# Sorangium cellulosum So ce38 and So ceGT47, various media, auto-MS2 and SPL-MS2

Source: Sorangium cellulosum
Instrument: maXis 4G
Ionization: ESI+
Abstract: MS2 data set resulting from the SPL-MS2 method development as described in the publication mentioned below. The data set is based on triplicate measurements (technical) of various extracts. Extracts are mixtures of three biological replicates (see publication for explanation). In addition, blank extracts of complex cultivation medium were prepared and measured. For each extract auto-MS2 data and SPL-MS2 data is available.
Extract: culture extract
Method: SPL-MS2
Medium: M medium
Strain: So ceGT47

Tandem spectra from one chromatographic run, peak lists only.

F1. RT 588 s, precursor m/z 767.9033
423.361  100; 441.372  89; 442.375  32; 424.364  30; 405.350  17; 203.180  16; 221.190  12; 599.394  12; 233.189  11; 425.370  10

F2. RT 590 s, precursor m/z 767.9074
441.372  100; 423.362  99; 424.365  43; 442.375  40; 247.205  18; 221.191  16; 405.350  16; 599.391  14; 233.191  13; 203.179  12

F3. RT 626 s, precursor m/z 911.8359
439.356  100; 421.345  46; 440.359  37; 597.381  10; 381.316  10; 422.348  10; 409.344  8; 273.220  8; 441.363  8; 759.918  7

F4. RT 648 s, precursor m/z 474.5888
456.310  100; 438.299  50; 360.217  36; 457.314  34; 332.221  23; 368.294  21; 394.309  19; 439.300  15; 224.129  15; 361.218  14

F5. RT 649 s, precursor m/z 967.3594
474.322  100; 456.310  53; 475.324  30; 457.314  16; 438.300  12; 476.326  6; 458.317  4; 439.300  4; 378.227  4; 420.288  3

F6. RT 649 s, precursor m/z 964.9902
474.321  100; 456.310  59; 475.324  28; 457.313  17; 438.299  14; 476.326  5; 360.216  4; 378.227  4; 439.297  4; 458.316  3

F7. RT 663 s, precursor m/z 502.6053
160.097  100; 378.263  44; 406.257  37; 202.107  24; 484.342  22; 407.260  15; 379.268  13; 172.097  13; 485.345  11; 270.169  11

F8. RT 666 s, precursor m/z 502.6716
160.097  100; 378.263  54; 406.257  35; 202.108  20; 484.341  20; 379.266  14; 407.261  12; 161.099  7; 270.169  7; 336.217  6

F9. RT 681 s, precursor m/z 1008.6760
516.367  100; 515.296  65; 517.370  29; 516.300  20; 518.373  7; 517.302  6; 531.263  5; 547.232  4; 529.223  4; 518.330  4

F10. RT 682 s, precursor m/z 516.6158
419.203  100; 184.074  73; 209.133  67; 343.191  67; 197.133  56; 457.713  51; 199.148  47; 185.132  45; 401.192  45; 420.205  43

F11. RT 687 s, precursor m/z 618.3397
618.341  100; 522.247  26; 523.250  14; 600.329  9; 452.207  6; 286.108  6; 560.323  6; 575.351  6

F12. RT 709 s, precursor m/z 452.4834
311.258  100; 312.261  25; 280.263  17; 281.266  9; 216.061  4; 237.221  4; 313.266  3
